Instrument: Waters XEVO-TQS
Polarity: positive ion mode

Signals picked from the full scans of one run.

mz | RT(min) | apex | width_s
516.554 | 4.90 | 1.3e7 | 4
250.509 | 4.91 | 1.2e7 | 17
388.656 | 4.91 | 1.1e7 | 9
445.757 | 4.93 | 1.2e7 | 17
761.003 | 4.93 | 1.1e7 | 10
362.858 | 4.95 | 1.1e7 | 8
570.387 | 4.95 | 1.1e7 | 19
578.196 | 4.99 | 1.2e7 | 8
761.131 | 4.99 | 1.1e7 | 12
609.561 | 5.01 | 1.3e7 | 29
161.713 | 5.01 | 1.1e7 | 7
799.855 | 5.02 | 1.4e7 | 71
516.490 | 5.02 | 1.2e7 | 15
542.094 | 5.04 | 1.3e7 | 25
270.354 | 5.04 | 1.2e7 | 9
800.047 | 5.06 | 1.3e7 | 37
799.919 | 5.06 | 1.3e7 | 28
760.875 | 5.06 | 1.2e7 | 9
542.350 | 5.08 | 1.5e7 | 73
349.159 | 5.08 | 1.2e7 | 13
516.554 | 5.08 | 1.2e7 | 21
356.393 | 5.10 | 1.5e7 | 166
800.239 | 5.11 | 1.1e7 | 7
541.966 | 5.11 | 1.1e7 | 11
487.877 | 5.13 | 1.1e7 | 7
402.419 | 5.15 | 1.3e7 | 31
761.067 | 5.15 | 1.2e7 | 16
445.885 | 5.15 | 1.2e7 | 15
239.754 | 5.17 | 1.3e7 | 31
542.542 | 5.17 | 1.3e7 | 16
362.794 | 5.19 | 1.3e7 | 15
460.095 | 5.19 | 1.2e7 | 8
570.195 | 5.19 | 1.1e7 | 15
250.509 | 5.21 | 1.2e7 | 10
334.756 | 5.21 | 1.2e7 | 15
305.692 | 5.22 | 1.3e7 | 25
533.965 | 5.22 | 1.1e7 | 20
402.163 | 5.24 | 1.3e7 | 44
516.298 | 5.24 | 1.3e7 | 27
356.329 | 5.28 | 1.3e7 | 34
799.983 | 5.28 | 1.3e7 | 71
387.760 | 5.30 | 1.3e7 | 23
144.619 | 5.30 | 1.2e7 | 23
140.393 | 5.30 | 1.2e7 | 16
445.821 | 5.30 | 1.1e7 | 7
162.225 | 5.32 | 1.5e7 | 32
577.876 | 5.32 | 1.2e7 | 12
622.234 | 5.32 | 1.1e7 | 17
490.117 | 5.33 | 1.2e7 | 14
542.158 | 5.33 | 1.1e7 | 11
459.967 | 5.35 | 1.2e7 | 5
622.170 | 5.37 | 1.2e7 | 11
578.004 | 5.37 | 1.1e7 | 5
799.919 | 5.39 | 1.3e7 | 19
610.265 | 5.39 | 1.2e7 | 38
402.035 | 5.41 | 1.3e7 | 33
686.435 | 5.41 | 1.2e7 | 32
401.971 | 5.41 | 1.2e7 | 19
401.907 | 5.42 | 1.2e7 | 8
578.324 | 5.46 | 1.2e7 | 19
800.047 | 5.48 | 1.3e7 | 13
622.234 | 5.50 | 1.4e7 | 12
622.106 | 5.50 | 1.2e7 | 9
446.077 | 5.50 | 1.2e7 | 14
609.689 | 5.52 | 1.4e7 | 67
516.042 | 5.52 | 1.3e7 | 22
445.885 | 5.52 | 1.2e7 | 23
761.131 | 5.53 | 1.3e7 | 15
578.388 | 5.53 | 1.2e7 | 16
761.195 | 5.55 | 1.3e7 | 7
533.965 | 5.59 | 1.3e7 | 14
621.914 | 5.59 | 1.2e7 | 12
622.362 | 5.59 | 1.1e7 | 10
799.663 | 5.61 | 1.5e7 | 9
686.499 | 5.61 | 1.2e7 | 9
798.319 | 5.61 | 1.2e7 | 10
516.490 | 5.61 | 1.1e7 | 11
145.195 | 5.62 | 1.4e7 | 24
402.355 | 5.62 | 1.3e7 | 71
460.352 | 5.62 | 1.2e7 | 8
541.966 | 5.62 | 1.1e7 | 10
341.669 | 5.64 | 1.1e7 | 8
490.053 | 5.68 | 1.1e7 | 12
542.158 | 5.70 | 1.4e7 | 38
489.925 | 5.72 | 1.3e7 | 31
542.542 | 5.72 | 1.3e7 | 9
542.478 | 5.72 | 1.3e7 | 5
445.885 | 5.75 | 1.2e7 | 31
516.042 | 5.75 | 1.2e7 | 11
490.181 | 5.75 | 1.1e7 | 14
533.965 | 5.81 | 1.3e7 | 14
446.077 | 5.81 | 1.3e7 | 12
358.249 | 5.82 | 1.5e7 | 69
799.983 | 5.82 | 1.4e7 | 10
542.094 | 5.82 | 1.3e7 | 34
686.499 | 5.82 | 1.2e7 | 9
489.989 | 5.84 | 1.2e7 | 11
490.309 | 5.84 | 1.2e7 | 17
445.949 | 5.86 | 1.4e7 | 43
401.971 | 5.86 | 1.3e7 | 23
